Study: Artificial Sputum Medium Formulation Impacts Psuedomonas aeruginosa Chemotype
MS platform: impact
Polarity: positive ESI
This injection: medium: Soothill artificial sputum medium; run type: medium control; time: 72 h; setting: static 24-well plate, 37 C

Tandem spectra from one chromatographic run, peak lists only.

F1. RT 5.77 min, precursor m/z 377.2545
67.0542 (2), 86.0963 (11), 91.0559 (2), 108.9967 (2), 112.1217 (2), 119.0881 (3), 124.9997 (12), 132.0698 (4), 149.0587 (3), 154.1249 (2), 171.0313 (2), 183.0809 (2), 184.0726 (100), 185.0768 (11), 214.1012 (3), 256.9666 (3), 336.1225 (11), 337.1292 (3)

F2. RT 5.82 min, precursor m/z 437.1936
85.0996 (2), 115.0850 (1), 119.0835 (3), 124.9975 (1), 132.0644 (1), 135.1195 (1), 161.1336 (1), 169.0519 (1), 184.0722 (15), 185.0767 (2), 186.0788 (2), 235.0264 (2), 303.1163 (1), 327.2575 (1), 382.2000 (2), 409.6919 (1), 432.2162 (1), 437.1927 (100)

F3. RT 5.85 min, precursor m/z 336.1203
98.9771 (4), 106.0486 (5), 115.0700 (5), 127.0366 (5), 132.0679 (4), 149.0604 (5), 174.9902 (5), 184.0721 (7), 196.0913 (5), 196.9254 (4), 214.9546 (4), 215.0978 (4), 215.9595 (4), 236.0459 (5), 275.1214 (4), 308.0879 (15), 320.3117 (4), 336.1208 (100)

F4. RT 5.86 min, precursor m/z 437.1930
95.0682 (3), 125.0008 (3), 137.0903 (6), 155.0334 (3), 164.9203 (4), 184.0735 (37), 185.0759 (3), 185.1549 (3), 188.1143 (3), 253.1779 (3), 295.2032 (4), 303.1258 (4), 309.1539 (3), 315.2124 (3), 354.2053 (5), 410.2688 (3), 414.6624 (3), 437.1936 (100)

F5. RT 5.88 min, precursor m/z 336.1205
97.0662 (5), 98.9740 (12), 113.0822 (8), 125.0009 (5), 157.1871 (5), 157.2065 (6), 163.0535 (6), 163.1138 (5), 165.0578 (6), 167.0764 (5), 181.1201 (5), 184.0748 (11), 190.9448 (6), 256.9607 (9), 259.0761 (6), 265.2290 (5), 308.0867 (10), 336.1206 (100)

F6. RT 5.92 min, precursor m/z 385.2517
82.0671 (3), 86.0959 (8), 107.0868 (3), 115.0765 (3), 125.0003 (13), 133.1020 (4), 145.1032 (8), 159.1154 (3), 171.1164 (3), 184.0727 (100), 185.0790 (5), 199.1484 (4), 213.1650 (5), 227.1795 (4), 254.2007 (5), 337.2474 (4), 338.2589 (3), 369.2827 (11)

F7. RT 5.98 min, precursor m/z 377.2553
86.0970 (12), 124.9991 (11), 166.0632 (3), 184.0727 (100), 185.0758 (6)

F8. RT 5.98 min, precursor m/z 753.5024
86.0966 (3), 184.0724 (100), 185.0774 (3), 570.4391 (2), 694.4307 (6), 695.4362 (3), 753.5032 (30)

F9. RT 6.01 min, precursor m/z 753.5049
184.0726 (100), 185.0758 (5), 570.4379 (3), 694.4291 (7), 695.4326 (2), 753.5039 (24)

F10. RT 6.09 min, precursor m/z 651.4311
86.0975 (2), 147.1215 (2), 155.1098 (2), 162.0762 (2), 184.0735 (43), 185.0803 (2), 220.0393 (2), 306.1169 (2), 319.1940 (2), 336.1250 (4), 336.2233 (2), 337.1058 (7), 338.1100 (5), 375.1611 (2), 376.0463 (2), 379.1788 (2), 401.7173 (2), 651.4318 (100)

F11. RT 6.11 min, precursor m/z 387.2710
86.0984 (2), 95.0504 (1), 122.0857 (1), 124.9999 (3), 135.1158 (1), 136.0616 (2), 152.1074 (1), 165.0925 (1), 166.0850 (1), 183.1916 (1), 184.0727 (29), 185.0759 (2), 217.1016 (1), 249.9669 (1), 268.2970 (1), 324.1608 (1), 325.1707 (1), 387.2711 (100)

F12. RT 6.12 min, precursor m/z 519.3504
86.0981 (3), 98.0974 (1), 123.0581 (2), 129.1016 (1), 138.1304 (1), 164.0400 (2), 180.1064 (1), 184.0728 (17), 210.1164 (1), 219.0151 (1), 286.1635 (1), 348.7482 (1), 377.1840 (2), 394.2705 (2), 398.2285 (1), 469.6918 (1), 476.2756 (1), 519.3517 (100)

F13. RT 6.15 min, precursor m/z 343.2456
95.0559 (4), 124.9973 (5), 125.0940 (4), 156.1475 (10), 157.1521 (5), 166.0625 (4), 184.0715 (7), 184.2088 (11), 186.2219 (30), 187.2250 (8), 190.1019 (5), 202.2163 (5), 222.0424 (4), 226.0153 (4), 237.0797 (5), 240.2371 (5), 330.1487 (4), 343.2453 (100)

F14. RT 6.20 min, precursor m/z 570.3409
86.0978 (6), 104.1077 (9), 125.0003 (5), 133.0869 (2), 166.0588 (3), 184.0731 (100), 185.0749 (11), 210.0891 (3), 222.0890 (4), 223.0912 (2), 238.0819 (4), 239.0918 (8), 256.0934 (4), 299.1125 (8), 312.1225 (11), 326.1324 (2), 412.2111 (5)

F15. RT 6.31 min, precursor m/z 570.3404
86.0965 (2), 104.1070 (20), 105.1110 (2), 124.9989 (5), 184.0726 (100), 185.0760 (7), 256.0941 (4), 258.1109 (2), 299.1143 (5), 312.1207 (5), 412.2060 (2), 568.3397 (16)

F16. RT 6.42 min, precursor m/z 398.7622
71.0739 (10), 82.0671 (6), 85.0286 (6), 86.0976 (21), 124.9998 (17), 136.0602 (16), 163.0141 (14), 181.0266 (5), 184.0727 (100), 185.0773 (9), 224.1065 (5), 256.1500 (7), 295.1944 (8), 319.1953 (37), 320.1973 (6), 321.2104 (6), 337.2055 (28), 358.1999 (5)

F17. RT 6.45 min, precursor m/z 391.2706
72.0453 (3), 86.0638 (4), 86.0964 (15), 93.0753 (3), 98.9844 (5), 109.1016 (3), 124.9994 (11), 126.0566 (3), 136.9735 (4), 152.0556 (3), 162.0145 (3), 166.0623 (4), 184.0724 (100), 185.0782 (7), 240.1024 (2), 249.0564 (3), 308.2328 (4), 360.7116 (3)

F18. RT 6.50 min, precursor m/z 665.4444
99.9916 (1), 184.0719 (16), 185.0799 (1), 185.1100 (1), 264.1610 (1), 266.0424 (1), 291.0923 (1), 321.2037 (2), 335.1911 (1), 336.1240 (2), 376.2689 (1), 389.1136 (1), 412.8654 (1), 444.6997 (1), 459.2548 (2), 478.3205 (1), 653.6266 (1), 665.4446 (100)

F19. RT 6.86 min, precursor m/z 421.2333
86.0967 (14), 124.9994 (10), 136.0629 (8), 137.0441 (5), 146.9820 (38), 148.9852 (5), 153.0302 (5), 178.1219 (5), 184.0729 (44), 203.0436 (16), 221.0537 (45), 295.1908 (7), 319.1916 (17), 321.1440 (71), 321.2130 (12), 324.3389 (5), 362.2628 (11), 421.2318 (100)

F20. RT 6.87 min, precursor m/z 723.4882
125.0025 (1), 184.0725 (32), 185.0769 (3), 295.1953 (1), 326.3837 (1), 327.2487 (1), 382.1699 (1), 384.2936 (1), 421.2395 (1), 425.2161 (1), 477.2378 (1), 542.4901 (3), 543.4962 (1), 577.3351 (1), 595.3516 (1), 666.4904 (2), 721.4378 (2), 723.4850 (100)

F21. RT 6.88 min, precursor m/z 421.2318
86.0988 (7), 120.9716 (6), 125.0022 (6), 141.0874 (7), 146.9808 (52), 184.0748 (53), 203.0445 (18), 221.0550 (30), 313.2074 (7), 319.1930 (11), 321.1437 (72), 322.1483 (12), 324.3652 (7), 339.2140 (7), 342.3731 (6), 371.2679 (7), 402.3638 (6), 421.2334 (100)

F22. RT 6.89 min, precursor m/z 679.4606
81.0365 (1), 86.0988 (1), 104.1056 (1), 124.9987 (1), 184.0725 (27), 185.0771 (2), 186.0773 (1), 239.0326 (1), 243.0876 (1), 369.1566 (1), 383.2334 (1), 479.3487 (1), 520.2750 (1), 589.3995 (1), 632.3906 (1), 661.3241 (1), 679.4593 (100)

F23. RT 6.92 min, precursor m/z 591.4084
184.0724 (12), 453.3153 (1), 591.4074 (100)

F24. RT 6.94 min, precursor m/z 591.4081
85.1015 (1), 184.0725 (15), 185.0789 (1), 478.3322 (1), 591.4083 (100)

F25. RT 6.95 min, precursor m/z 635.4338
86.0957 (2), 104.0684 (1), 104.1087 (1), 155.1174 (1), 183.0678 (1), 184.0732 (20), 185.0749 (1), 186.0793 (1), 283.1622 (1), 295.1532 (1), 322.0948 (1), 326.3784 (1), 336.1220 (1), 341.3104 (1), 434.0184 (1), 478.3293 (1), 479.3382 (1), 635.4346 (100)

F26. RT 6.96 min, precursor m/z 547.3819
104.1062 (2), 184.0733 (10), 547.3813 (100)

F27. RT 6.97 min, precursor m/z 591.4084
104.0718 (1), 124.9984 (1), 184.0732 (18), 185.0757 (1), 453.3230 (1), 478.3279 (1), 591.4083 (100)

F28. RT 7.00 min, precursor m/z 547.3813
104.1070 (2), 125.0023 (1), 184.0738 (11), 185.0789 (1), 547.3821 (100)

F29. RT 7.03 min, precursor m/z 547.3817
104.1068 (1), 110.0640 (1), 111.0805 (1), 123.0824 (1), 124.9997 (1), 136.0817 (1), 163.0190 (1), 184.0722 (20), 295.1929 (1), 319.1957 (1), 399.2578 (1), 478.3293 (2), 479.3372 (1), 502.3192 (1), 531.5181 (1), 545.3069 (1), 545.3532 (1), 547.3818 (100)

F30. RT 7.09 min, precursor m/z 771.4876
86.0965 (2), 184.0730 (91), 185.0772 (3), 628.5386 (3), 756.5562 (11), 757.5617 (4), 771.4872 (100)

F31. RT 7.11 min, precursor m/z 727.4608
125.0008 (1), 146.9827 (1), 184.0730 (12), 327.2487 (1), 542.4921 (1), 543.4930 (1), 666.4869 (2), 667.4899 (1), 727.4598 (100)

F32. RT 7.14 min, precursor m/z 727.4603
99.1180 (1), 146.9835 (1), 184.0724 (23), 185.0742 (1), 220.0340 (1), 243.1117 (1), 384.7996 (1), 425.3292 (1), 425.3549 (1), 542.4936 (2), 543.4956 (1), 666.4853 (3), 667.4919 (1), 705.4218 (1), 725.5562 (1), 727.4605 (100)

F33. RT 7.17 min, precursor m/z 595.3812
171.0611 (1), 184.0727 (12), 509.2729 (1), 595.3807 (100)

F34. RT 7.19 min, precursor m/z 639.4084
125.0018 (1), 184.0725 (35), 185.0762 (2), 478.3312 (1), 639.4077 (100)

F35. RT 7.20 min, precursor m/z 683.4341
86.0966 (1), 125.0064 (1), 158.0822 (1), 184.0725 (28), 185.0779 (2), 222.0858 (1), 326.3811 (1), 341.3047 (1), 550.3469 (1), 608.3842 (1), 683.4342 (100)

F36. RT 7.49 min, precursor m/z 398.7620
71.0852 (6), 110.9793 (6), 117.9635 (8), 124.9998 (14), 137.1383 (7), 163.0253 (10), 184.0719 (40), 185.0113 (6), 185.0763 (9), 295.1945 (12), 296.1957 (9), 313.2029 (10), 319.1951 (100), 320.1991 (13), 321.2057 (13), 322.2115 (6), 337.2058 (26), 338.2127 (8)

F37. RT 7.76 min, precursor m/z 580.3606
71.0485 (8), 85.0996 (6), 86.0996 (9), 99.0451 (15), 109.1038 (8), 111.1182 (7), 123.1215 (5), 142.0872 (12), 173.0806 (6), 184.0728 (22), 267.2712 (13), 341.3036 (6), 395.3143 (19), 397.3660 (7), 398.3713 (5), 439.3411 (100), 440.3451 (49), 441.3510 (10)

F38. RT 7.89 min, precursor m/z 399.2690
83.0872 (2), 86.0973 (6), 109.1026 (4), 123.1209 (3), 123.1330 (4), 123.8892 (2), 136.0627 (9), 184.0751 (9), 265.0702 (3), 319.1971 (9), 320.1969 (9), 321.2096 (6), 336.1714 (3), 337.2011 (4), 338.2078 (3), 352.3580 (4), 355.2178 (2), 399.2721 (100)

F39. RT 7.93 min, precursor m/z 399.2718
98.9754 (5), 109.1033 (7), 132.0335 (5), 136.0631 (9), 161.1432 (5), 184.0723 (28), 185.1678 (4), 188.0883 (4), 256.1322 (4), 319.1950 (12), 320.1980 (12), 321.2063 (10), 322.2186 (6), 337.2035 (12), 340.9828 (6), 352.3585 (9), 362.2592 (5), 399.2710 (100)

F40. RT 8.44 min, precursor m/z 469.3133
84.0831 (2), 86.0973 (1), 104.0684 (1), 111.0808 (1), 125.0008 (2), 130.0516 (1), 167.0663 (1), 183.0658 (1), 184.0721 (12), 286.2060 (1), 299.1848 (2), 303.0727 (1), 311.0885 (2), 325.2014 (2), 378.2074 (1), 441.2338 (1), 467.2239 (1), 469.3129 (100)

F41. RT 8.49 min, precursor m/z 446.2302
102.1121 (2), 141.1289 (1), 164.0640 (2), 166.0950 (1), 172.1426 (1), 184.0724 (6), 199.0654 (1), 262.0885 (2), 307.0800 (5), 308.0806 (1), 308.1018 (4), 320.0878 (6), 322.1113 (1), 334.1000 (6), 335.1109 (26), 336.1125 (6), 418.2037 (4), 446.2299 (100)

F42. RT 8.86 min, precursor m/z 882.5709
86.0960 (3), 184.0724 (100), 185.0760 (5), 222.0879 (6), 282.1088 (3), 305.9806 (2), 341.1206 (3), 577.5187 (14), 578.3854 (2), 578.5234 (11), 579.5264 (3), 678.4734 (3), 804.5526 (2), 882.5709 (6)

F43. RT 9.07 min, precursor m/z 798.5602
86.0967 (3), 146.9818 (11), 162.9546 (8), 184.0725 (100), 185.0746 (4), 613.4880 (2), 615.4949 (28), 616.5007 (10), 737.4590 (3), 739.4857 (31), 740.4920 (12), 741.5001 (5), 780.5587 (3), 782.5646 (2), 784.5853 (3), 796.5303 (2), 796.5524 (2), 798.5599 (39)

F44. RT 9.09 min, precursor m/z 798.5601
86.0977 (6), 146.9801 (6), 162.9554 (5), 184.0723 (100), 185.0753 (8), 615.4946 (21), 616.4973 (11), 617.5049 (3), 737.4605 (3), 739.4882 (25), 740.4873 (12), 741.4925 (4), 780.5521 (2), 782.5611 (2), 784.5798 (3), 796.5617 (2), 798.5569 (36)

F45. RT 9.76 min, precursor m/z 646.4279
180.1046 (8), 184.0733 (26), 216.1377 (13), 234.1457 (11), 262.1389 (8), 280.1537 (14), 414.2578 (7), 474.2859 (10), 525.8969 (20), 532.2851 (9), 534.3028 (13), 535.3066 (8), 543.9059 (18), 561.9135 (9), 586.4091 (23), 587.3948 (9), 588.4121 (11), 646.4332 (100)

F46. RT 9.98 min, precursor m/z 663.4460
83.0857 (4), 95.0863 (4), 155.1077 (3), 181.0829 (5), 184.0733 (9), 326.3424 (10), 405.2269 (4), 407.2048 (7), 408.2133 (3), 489.3546 (9), 491.3347 (4), 505.3479 (9), 600.4748 (3), 604.3948 (3), 646.7384 (3), 660.4644 (3), 661.4659 (44), 663.4445 (100)

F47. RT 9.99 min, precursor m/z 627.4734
102.0568 (3), 177.1259 (3), 196.1330 (4), 233.1908 (14), 234.1946 (5), 308.2579 (100), 309.2611 (22), 310.2621 (3), 334.2411 (4), 377.2798 (43), 378.2838 (8), 379.2811 (3), 457.3179 (3), 525.8983 (16), 526.8983 (8), 527.8972 (4), 543.9044 (4), 627.4733 (29)

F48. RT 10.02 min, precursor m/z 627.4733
58.0688 (3), 102.0541 (4), 196.1321 (3), 233.1899 (15), 234.1905 (5), 308.2579 (100), 309.2614 (23), 310.2610 (4), 311.2735 (2), 377.2803 (26), 378.2824 (5), 515.3597 (2), 525.8962 (11), 526.9049 (6), 527.9003 (5), 543.9128 (3), 544.9095 (4), 627.4733 (26)

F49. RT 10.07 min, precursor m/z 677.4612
171.1019 (4), 184.0740 (5), 193.0819 (2), 195.1012 (2), 211.0920 (5), 227.1289 (3), 239.0907 (7), 258.1704 (3), 293.1702 (2), 421.2209 (9), 422.2263 (3), 489.3563 (4), 490.3523 (3), 491.3558 (2), 505.3523 (5), 506.3543 (2), 675.4604 (3), 677.4581 (100)

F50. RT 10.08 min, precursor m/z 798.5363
146.9831 (17), 162.9530 (29), 184.0738 (82), 240.1600 (21), 496.2895 (46), 497.2942 (24), 527.3085 (22), 540.3149 (36), 580.3862 (44), 581.3926 (17), 610.3936 (19), 640.4067 (100), 641.4063 (27), 656.4031 (71), 657.4069 (20), 737.4519 (17), 796.5222 (25), 798.5387 (66)

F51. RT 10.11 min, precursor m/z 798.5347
129.0789 (29), 184.0737 (92), 240.1600 (42), 468.2914 (22), 496.2903 (50), 497.2945 (16), 527.3094 (19), 540.3119 (28), 580.3853 (19), 581.3886 (16), 610.3923 (17), 611.4009 (19), 640.4039 (81), 641.4105 (35), 656.3986 (100), 657.4048 (35), 658.4034 (13), 798.5349 (48)

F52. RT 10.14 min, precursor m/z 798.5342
142.0844 (18), 184.0729 (49), 240.1592 (32), 268.1531 (20), 468.2940 (26), 496.2926 (41), 540.3163 (20), 568.3436 (15), 580.3858 (43), 581.3892 (20), 612.4128 (21), 638.3821 (21), 640.4073 (100), 641.4100 (42), 656.4009 (68), 657.4047 (22), 796.5453 (17), 798.5337 (77)

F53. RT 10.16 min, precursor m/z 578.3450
142.0577 (1), 183.1380 (1), 184.0745 (2), 216.1538 (1), 228.1955 (1), 248.0836 (1), 274.0854 (1), 282.2780 (4), 322.1048 (2), 336.1139 (1), 405.2238 (2), 518.3362 (1), 536.3355 (2), 575.5118 (1), 576.4139 (1), 576.5147 (2), 576.5637 (2), 578.3456 (100)

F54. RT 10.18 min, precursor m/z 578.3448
87.0449 (2), 97.0646 (2), 138.1001 (1), 159.1190 (2), 164.0803 (1), 184.0718 (3), 186.0729 (1), 235.1322 (1), 240.1068 (2), 246.1182 (1), 264.2144 (1), 322.1023 (4), 323.1035 (3), 341.3109 (2), 501.3762 (1), 536.3344 (2), 547.4313 (1), 578.3439 (100)

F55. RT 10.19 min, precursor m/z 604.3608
210.0684 (2), 276.1586 (5), 308.0901 (4), 319.1033 (3), 322.1095 (3), 322.1667 (8), 332.2484 (2), 351.2541 (2), 523.8990 (3), 525.8987 (22), 526.8990 (8), 527.8955 (3), 543.9047 (9), 544.9057 (5), 576.3142 (3), 602.3468 (3), 602.4901 (3), 604.3595 (100)

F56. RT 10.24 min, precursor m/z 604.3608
207.0653 (17), 225.0746 (11), 298.1102 (9), 322.0990 (10), 350.0826 (8), 433.2649 (13), 490.3141 (21), 491.3086 (12), 493.2771 (17), 523.8973 (13), 525.8958 (33), 526.8990 (18), 543.9063 (29), 545.3857 (10), 561.9207 (10), 562.9167 (8), 602.4384 (69), 604.3619 (100)

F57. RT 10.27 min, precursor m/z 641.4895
102.0555 (63), 143.0802 (4), 163.1147 (13), 227.1262 (6), 233.1897 (100), 234.1913 (11), 251.0981 (4), 334.2373 (13), 335.2432 (5), 369.2590 (6), 391.2953 (31), 442.2791 (4), 443.2993 (5), 467.3824 (6), 469.3158 (6), 639.4048 (5), 639.5154 (6), 641.4878 (26)

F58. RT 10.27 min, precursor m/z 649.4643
69.0725 (13), 184.0739 (23), 252.2711 (25), 264.2657 (48), 265.2719 (22), 282.2779 (22), 394.2298 (13), 405.2294 (11), 477.3650 (16), 489.3562 (15), 525.8983 (40), 526.8957 (13), 527.9012 (11), 543.8971 (13), 633.6276 (11), 647.3424 (89), 647.4482 (100), 649.4680 (59)

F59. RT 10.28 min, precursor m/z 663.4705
184.0850 (5), 251.1215 (5), 264.2680 (5), 293.1805 (3), 293.2104 (5), 405.2287 (12), 406.2230 (5), 467.3706 (4), 489.3561 (17), 490.3643 (10), 497.2885 (4), 518.4142 (3), 523.4694 (4), 532.4370 (3), 661.3645 (5), 661.4651 (87), 661.5268 (7), 663.4716 (100)

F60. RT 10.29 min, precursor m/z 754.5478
116.0705 (8), 184.0727 (100), 754.5463 (17)
